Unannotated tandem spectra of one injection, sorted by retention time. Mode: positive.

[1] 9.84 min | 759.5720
65.9962 4
125.0020 4
168.0775 4
184.0742 100
185.0740 13
186.0757 4
277.1823 6
369.1424 3
491.3033 4
569.1952 4
576.4985 4
580.5017 4
594.5137 4
597.4899 5
613.5562 4
617.5516 8
642.5961 5
704.7032 5
705.4373 4
734.2731 3
756.4933 4
757.5673 7

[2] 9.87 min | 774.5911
109.0023 4
146.8759 5
150.0676 7
151.0689 7
168.0787 100
184.0750 69
185.0762 14
274.1082 5
294.3293 5
337.1111 6
385.3005 5
413.2708 6
558.4884 5
574.9418 5
591.5034 7
591.5621 8
592.5754 5
595.9449 5
629.0519 6
772.4158 7
772.6139 6
774.5911 6

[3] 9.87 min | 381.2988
121.1103 3
124.9960 4
170.1077 3
184.0760 7
185.0789 3
363.3035 3
379.2754 3
379.3269 2
381.2984 100

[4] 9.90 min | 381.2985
159.1205 3
166.0591 3
184.0733 21
185.0755 5
209.1230 3
237.2508 3
264.2737 4
338.3389 3
363.3131 3
379.1966 3
379.3141 3
381.2980 100

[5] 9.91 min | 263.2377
107.0865 27
126.0962 12
177.0896 18
177.1728 17
247.2133 18
247.2434 13
248.2413 17
261.1190 25
261.1823 20
263.2379 100

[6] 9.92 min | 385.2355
105.0699 7
147.1267 7
152.0620 7
168.0796 7
184.0723 24
220.1605 8
382.2983 13
383.2539 5
383.3004 6
385.2359 100

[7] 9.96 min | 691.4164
135.1233 5
155.1107 9
184.0739 51
185.0705 9
237.2222 5
249.0959 6
279.1275 4
311.2675 6
329.1595 6
333.1690 14
337.0990 9
381.2340 5
385.2363 11
399.3253 5
509.4409 9
547.4737 8
549.5106 8
550.5385 4
689.4169 5
689.5077 9
691.4175 100

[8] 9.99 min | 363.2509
93.0695 5
105.0710 5
123.1157 4
124.9975 6
133.0982 7
149.0227 22
150.0281 6
151.0289 4
183.1730 4
184.0727 9
251.1231 15
252.1230 3
361.1539 5
361.2352 7
361.2637 3
361.3065 4
363.2519 100

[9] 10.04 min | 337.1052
149.1345 5
164.1530 7
168.8672 9
249.2260 7
293.1759 9
319.3005 10
321.3192 6
335.2945 6
337.1031 100

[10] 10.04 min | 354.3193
99.0621 9
101.0444 5
113.0741 4
129.0753 8
131.0894 6
185.0786 4
212.1960 4
295.2824 13
296.2843 4
311.2778 8
313.2928 34
315.2924 4
321.3226 6
331.3032 100
332.3049 16
333.3116 7
338.3415 5
349.3188 5
352.2819 5
352.3634 4
354.3211 39

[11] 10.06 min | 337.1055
142.1287 4
147.1156 8
156.1401 6
237.2207 4
244.1795 6
301.2871 4
319.3002 11
320.3073 4
321.3243 5
335.2752 4
337.1030 100

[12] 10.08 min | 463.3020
323.6837 5
351.1779 7
460.3274 6
461.1278 4
461.4163 4
463.3029 100

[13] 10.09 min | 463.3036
223.1452 3
325.2865 3
463.3039 100

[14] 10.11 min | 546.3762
153.8130 9
167.0676 6
179.0694 10
183.0625 24
193.0790 6
207.0667 6
208.0667 5
225.0778 9
243.0853 9
245.1027 9
281.1353 6
325.1037 6
434.2541 7
435.2627 6
455.3131 9
489.3111 6
543.5643 10
544.3611 15
544.4337 11
544.4940 6
546.3752 100

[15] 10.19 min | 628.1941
147.0632 12
207.0343 13
223.0645 56
224.0636 13
225.0428 17
266.9975 23
267.9969 13
281.0518 28
285.0113 27
286.0100 10
297.0812 25
299.0624 24
300.0650 15
355.0720 53
356.0688 24
371.1002 100
372.1041 45
373.0977 29
429.0873 19
445.1204 31
446.1219 11
447.1245 13

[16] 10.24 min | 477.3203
153.0568 6
184.0771 7
233.1626 9
251.0497 6
365.1886 6
474.2841 8
475.3687 17
477.3177 100

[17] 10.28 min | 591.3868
152.1114 3
181.0587 6
184.0749 4
216.0629 6
293.0669 4
297.1005 5
311.2614 4
311.2990 4
348.2403 4
349.1255 11
357.3555 7
367.1330 6
443.2973 5
449.3994 54
450.3995 8
479.2581 14
480.2671 5
481.2428 5
502.3810 7
549.3645 3
589.4267 6
591.3871 100

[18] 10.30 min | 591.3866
104.1079 7
125.0220 7
129.0517 5
147.1161 6
184.1008 8
237.1154 8
273.1905 8
304.2655 5
310.3117 13
311.2909 5
350.1303 5
358.3537 5
424.1552 7
449.3985 47
450.3988 16
479.2614 22
480.2661 5
543.6671 7
588.3942 6
589.4386 11
589.5279 5
591.3859 100

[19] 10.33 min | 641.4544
133.0660 21
153.0026 28
184.0789 30
217.1243 20
232.1383 27
253.1361 32
262.1429 37
278.1449 24
280.1569 65
280.1933 20
298.1616 26
302.1390 27
333.1701 37
472.2710 20
477.3200 99
478.3192 30
479.3342 27
502.3333 20
526.3887 21
586.4022 36
610.3920 26
641.4504 100

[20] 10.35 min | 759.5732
95.0773 6
184.0726 100
185.0740 11
203.1053 5
333.1776 5
337.1078 5
362.2672 7
396.2406 5
423.1943 8
477.3176 17
478.3217 9
535.3204 6
559.5840 5
560.3875 10
578.5434 6
615.5494 5
647.4438 7
698.4789 5
757.5049 5
757.5843 9
758.0145 7
759.5695 49

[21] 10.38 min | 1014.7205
184.0724 14
254.1378 4
448.2723 4
477.3227 17
478.3177 9
496.3682 6
500.3749 5
555.4315 4
556.4256 4
558.3709 14
559.3763 6
560.3926 100
561.3958 49
562.3967 6
563.3507 12
563.4037 4

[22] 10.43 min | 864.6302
146.9901 3
184.0739 14
185.0715 3
186.0758 3
264.0380 3
362.2306 8
365.1982 5
391.2873 5
413.2691 6
472.3401 8
474.3566 100
475.3603 40
476.3669 8
477.3187 42
478.3206 16
478.3674 4
479.3399 4

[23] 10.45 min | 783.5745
168.0777 4
184.0742 24
185.0806 4
189.0161 4
279.1608 3
301.1428 12
302.1425 5
391.2837 53
392.2858 19
393.2982 86
394.3020 21
413.2673 100
414.2700 28
415.2689 7
783.5674 4

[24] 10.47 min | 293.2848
77.0696 4
95.0850 7
107.0872 4
111.0776 4
122.0951 5
155.1096 3
161.1317 4
194.1566 4
195.1715 3
275.2671 3
291.2257 3
291.2710 11
293.2846 100

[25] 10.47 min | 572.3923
121.0653 3
174.1294 3
175.1184 3
182.1915 6
202.1234 15
211.0963 4
220.1372 5
248.1265 5
249.1438 3
266.1412 15
267.1417 3
288.1200 6
317.1683 3
348.1415 3
400.2431 8
401.2529 3
402.2527 3
460.2650 6
461.2802 3
512.3726 5
513.3702 3
572.3942 100

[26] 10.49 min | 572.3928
147.1161 2
175.1127 3
193.1253 2
202.1236 10
203.1274 2
220.1312 3
221.1346 2
230.1161 3
248.1285 10
249.1312 3
266.1393 4
267.1417 3
288.1223 7
317.1773 5
348.1419 6
400.2476 12
401.2504 4
460.2641 7
461.2718 3
512.3728 5
513.3724 4
572.3925 100

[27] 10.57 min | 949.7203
184.0718 11
204.1588 6
325.0093 7
365.1695 5
374.2297 15
375.2427 4
486.3558 100
486.9490 6
487.3564 43
488.3672 8
723.9180 6
945.6085 4
946.5773 4
946.6553 4

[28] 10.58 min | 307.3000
157.1012 7
167.1416 5
203.1418 5
209.1945 6
289.2203 7
305.1559 15
305.2943 26
307.3006 100

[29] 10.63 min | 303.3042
91.0496 56
161.0916 48
212.2420 100
269.8931 61
301.0795 40
301.1433 48
301.2564 57
301.2823 43

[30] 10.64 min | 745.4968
124.9997 9
184.0737 100
185.0816 8
277.1518 5
295.1648 5
379.2178 8
392.2938 6
399.2317 5
413.2666 12
466.2950 6
467.3136 6
480.3110 6
491.3409 10
529.3705 6
573.3332 11
574.3683 5
685.4868 10
686.4841 7
741.5796 9
742.5915 5
743.5609 15
745.4921 52

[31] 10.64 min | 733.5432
109.0948 9
130.1002 9
148.1051 8
184.0728 100
185.0758 9
237.1853 8
271.0811 9
337.2882 6
359.2635 11
378.2743 10
388.8959 8
392.2941 13
393.2908 8
403.1950 8
409.3039 9
589.5539 7
714.5454 8
729.5748 8
730.5458 15
730.5936 7
731.5192 12
733.5428 93

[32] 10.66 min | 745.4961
124.9991 8
184.0729 100
195.0052 7
295.1678 7
296.1640 7
325.2731 9
337.1802 8
360.3168 7
395.3149 7
413.2692 15
551.3635 8
625.4398 7
663.4903 8
665.4935 8
683.4504 7
685.4709 12
686.4737 6
687.4778 8
741.5921 8
742.5952 7
743.5594 12
745.4924 53

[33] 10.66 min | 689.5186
133.0888 6
183.8172 6
184.0741 33
185.0746 7
211.0584 7
223.0551 4
333.1969 6
390.2636 5
431.0881 7
435.3351 7
524.2919 5
551.5045 5
582.7781 7
636.4068 4
674.6514 6
686.4628 9
686.6096 8
687.4749 4
687.5594 10
687.6237 5
689.5159 100

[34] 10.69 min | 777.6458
74.8956 6
82.8792 5
124.9995 4
150.0649 5
168.0792 42
183.8631 5
184.0735 100
185.0784 7
249.1156 3
295.1140 3
591.5653 7
594.5016 4
755.5765 4
763.5974 5
772.9515 3
773.5921 6
774.4780 5
774.5635 5
774.5974 7
775.4387 6
775.6078 4
777.6482 8

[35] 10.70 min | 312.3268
116.1066 13
149.0562 7
153.0537 7
164.1227 8
209.1185 21
210.1206 10
237.1145 6
251.2408 5
292.2734 6
293.1703 7
310.2668 5
312.3273 100

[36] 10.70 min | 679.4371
168.1368 8
184.0746 21
193.0835 13
211.0978 9
221.0810 12
233.0823 10
237.0819 13
239.0944 24
251.0857 12
279.0829 11
280.0816 8
280.1202 11
297.1005 15
305.1808 9
338.3394 8
365.1288 8
505.2747 9
565.2943 9
676.4540 9
677.4233 80
677.4959 100
679.4329 70

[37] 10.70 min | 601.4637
109.1056 9
163.1305 8
166.0699 8
184.0775 10
185.1313 6
195.1248 9
272.1886 7
276.1575 6
278.2479 7
297.2407 6
322.1558 10
341.2257 7
385.2290 7
434.3057 9
442.3387 8
475.1843 7
584.5226 7
598.3757 6
598.5671 9
599.5651 5
601.4648 100

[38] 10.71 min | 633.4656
269.1543 8
322.1255 9
508.3941 8
521.3043 7
577.4642 11
630.3999 9
631.4368 14
631.5628 5
633.4691 100

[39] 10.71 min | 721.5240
149.1287 7
184.0742 57
185.0741 10
219.2202 9
267.2639 6
333.1667 11
338.1066 8
361.2703 8
364.2582 9
495.2625 7
546.4836 12
577.5239 20
621.9738 7
663.4465 6
685.4217 12
708.5518 14
717.5782 8
718.5347 7
719.4686 14
719.5267 7
719.5858 17
721.5251 100

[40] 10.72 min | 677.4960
161.0921 6
184.0734 8
189.0937 6
193.0846 10
211.0940 5
219.0638 6
221.0810 5
235.1104 5
237.0768 9
239.0907 24
248.1332 5
251.0926 12
279.0853 11
280.0853 8
289.1387 7
313.1591 6
335.2201 5
365.1957 6
502.3004 6
674.4604 12
675.4674 14
677.4944 100

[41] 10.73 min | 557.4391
183.1142 6
251.2664 6
282.2768 5
311.3144 5
399.3145 12
554.3672 5
554.5432 5
555.3671 6
555.5446 8
557.4398 100

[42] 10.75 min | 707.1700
184.0748 18
226.0389 7
227.0407 6
266.9943 7
281.0540 6
285.0061 6
287.0077 7
301.0581 6
355.0783 8
357.0641 6
361.0246 6
371.1013 9
372.1040 9
445.1167 10
446.1174 8
447.1203 9
563.5134 6
564.5446 6
704.5583 8
705.5439 8
705.6259 5
707.1653 100

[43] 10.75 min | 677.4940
135.0848 4
184.0795 5
193.0815 4
194.0845 5
221.0818 5
239.0915 17
244.1727 5
257.1020 3
279.0875 5
294.1304 3
337.1026 4
361.2358 6
366.1386 4
391.2788 6
422.2810 5
468.8281 4
477.3214 7
563.3448 6
674.4528 10
675.4642 11
675.5263 5
677.4940 100

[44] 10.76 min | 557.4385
284.3196 7
311.2919 8
419.2739 7
462.2072 7
538.9510 7
554.5405 9
555.5560 8
557.4376 100

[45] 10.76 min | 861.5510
184.0741 18
231.0961 15
267.1224 20
415.1747 100
416.1814 34
471.2382 76
472.2420 35
527.2999 94
528.3033 25
529.3113 16
619.2877 17
637.3021 27
638.3081 22
693.3623 74
694.3663 37
695.3577 16
731.4136 35
732.4249 15
749.4269 63
750.4280 54
800.5090 16
861.5491 41

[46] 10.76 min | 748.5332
125.0028 6
163.1109 6
184.0751 94
185.0756 11
333.1784 7
337.1032 6
361.2703 6
409.2878 7
415.1729 9
416.1765 9
471.2473 8
481.2989 7
563.5432 9
581.2385 7
637.3008 5
638.2997 5
744.4656 7
744.5934 8
745.5693 6
746.5016 12
746.5696 14
748.5340 100

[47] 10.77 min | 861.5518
163.1098 25
184.0766 11
219.1745 13
415.1752 95
416.1786 36
471.2375 77
472.2399 27
527.2990 100
528.3036 26
563.2242 16
581.2347 15
619.2913 14
637.2993 38
638.3057 17
675.3493 17
693.3636 45
694.3662 24
731.4168 23
732.4180 12
749.4250 56
750.4324 39
861.5482 16

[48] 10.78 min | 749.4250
109.0764 7
125.0018 8
163.1111 13
166.1286 7
184.0740 100
185.0777 11
333.1693 10
335.1782 7
392.2966 10
408.2404 16
415.1777 21
416.1830 10
472.2393 8
528.3019 11
564.2314 7
581.2325 8
619.2853 5
637.3008 15
642.3389 7
693.3566 11
746.5654 9
747.5799 8

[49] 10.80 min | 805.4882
149.0573 21
163.1124 41
184.0732 74
185.0771 20
415.1770 60
471.2405 54
472.2412 15
527.3002 100
528.3018 33
581.2370 37
582.2390 11
583.2568 10
619.2842 15
633.3500 11
637.3033 25
675.3517 22
693.3651 21
694.3730 14
731.4147 16
732.4209 11
745.4854 12
749.4354 10

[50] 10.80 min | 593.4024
121.0689 5
149.0615 10
156.0733 6
166.0955 5
167.0677 5
185.0800 5
195.0625 6
211.0613 9
213.0759 10
214.0772 6
294.1314 6
305.1793 5
367.1299 11
369.1629 5
421.2621 14
479.2637 6
481.2827 9
533.3748 7
590.4476 27
591.3864 50
591.4483 18
593.3998 100

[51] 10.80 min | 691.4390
184.0736 12
189.0875 4
205.0859 16
206.0861 4
207.0988 4
233.0812 4
251.0925 31
252.0952 7
253.0973 3
269.1043 5
325.1652 5
407.1639 3
408.1774 3
519.2933 10
520.2935 4
577.3538 3
579.3074 7
631.4174 9
632.4221 6
688.4774 14
689.4822 8
691.4390 100

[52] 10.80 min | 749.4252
71.9712 10
135.0417 11
149.0605 13
163.1129 15
184.0742 100
320.2603 13
334.1620 10
352.1729 11
408.2408 21
415.1725 25
466.2999 14
471.2354 23
472.2323 10
581.2380 14
620.3047 10
637.3084 11
722.5093 16
745.6151 15
746.5121 13
746.5812 16
747.5161 11
749.4258 11

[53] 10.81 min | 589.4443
95.0911 3
149.0589 3
167.0710 7
173.0958 3
193.0552 3
195.0624 3
211.0607 4
213.0773 10
267.1104 3
301.1720 3
309.1310 5
359.3061 3
367.1350 3
399.2721 6
419.2248 5
421.2580 4
479.2641 11
481.2758 5
533.3829 3
570.3864 3
587.4055 3
589.4423 100

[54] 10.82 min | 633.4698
186.0925 1
200.1015 3
230.1082 1
259.1130 2
279.1922 2
292.1530 2
298.2110 2
320.3006 4
381.3274 1
578.6616 2
617.4041 2
630.5208 1
631.4245 2
633.4700 100

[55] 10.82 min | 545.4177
55.9014 4
133.1027 4
199.0988 3
200.0950 3
293.1296 3
301.3031 4
332.8116 2
419.2801 3
485.8148 4
545.4178 100

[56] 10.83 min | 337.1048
150.0917 6
151.1475 4
191.1174 7
284.2970 5
293.1749 7
303.3033 5
321.3149 5
335.1443 5
335.1733 7
335.2081 5
337.1068 100

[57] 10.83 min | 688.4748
177.0921 11
184.0717 8
187.0752 11
205.0866 35
223.0964 10
233.0804 25
251.0927 100
252.0961 16
269.1040 34
308.1536 11
325.1650 13
516.3355 7
519.2920 26
576.3466 13
577.3585 8
579.3147 8
628.4496 10
631.4165 20
632.4155 9
685.4333 13
686.4549 33
688.4736 71

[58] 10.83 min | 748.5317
168.0794 10
184.0738 85
185.0751 10
287.6932 8
308.1435 8
325.2809 9
334.1632 9
339.2926 11
361.2813 10
408.2359 9
466.2997 9
478.3717 8
563.5422 9
564.5779 9
565.5329 10
611.5212 8
709.3821 11
745.5498 10
746.4995 10
746.5747 11
746.6235 11
748.5335 100

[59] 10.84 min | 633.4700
95.0822 1
111.0419 1
133.0958 1
142.0616 1
155.0679 2
156.0718 1
171.0616 2
174.0492 1
184.1083 2
200.1037 1
243.1217 2
246.8625 1
297.1949 1
317.3228 1
381.3072 1
383.1914 1
432.3769 1
507.3264 3
620.6984 1
631.4052 1
631.4963 1
633.4694 100

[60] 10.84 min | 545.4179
143.0150 2
157.0833 3
161.1397 3
171.0628 4
293.1254 4
294.1428 2
419.2771 8
457.3027 3
542.4604 3
542.5382 2
543.3846 4
543.5803 6
545.4160 100

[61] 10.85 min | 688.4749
177.0906 9
187.0742 27
205.0869 28
215.0722 8
223.0958 13
233.0824 35
234.0829 9
251.0923 100
252.0936 12
269.1021 51
325.1639 10
459.2699 19
516.3315 9
519.2914 18
571.3966 10
628.4518 14
629.4589 13
631.4156 27
632.4245 9
685.4380 9
686.4603 29
688.4745 77

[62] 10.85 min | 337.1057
157.1058 8
277.2842 8
293.1786 12
303.3030 5
308.9940 8
321.3173 6
334.2793 5
335.1431 6
335.1877 12
335.3156 6
337.1043 100

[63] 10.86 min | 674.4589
142.0624 26
147.0853 19
147.1287 17
155.0719 13
166.0951 22
170.0885 15
194.1226 13
195.1300 26
207.1418 20
208.1294 24
293.1774 31
295.1432 13
322.2069 16
335.2251 42
361.2404 15
421.2562 29
655.5152 17
656.5157 14
670.7891 13
671.4597 20
672.5330 60
674.4601 100

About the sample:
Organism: Tunicata
Mass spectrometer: Bruker Maxis qTOF
Preparation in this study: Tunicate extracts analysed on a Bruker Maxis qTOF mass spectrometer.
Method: Bruker Maxis qTOF
Setting: South Africa marine collection
Material: tunicate extract
Project: South African Tunicate Collection
Tags: Tunicates
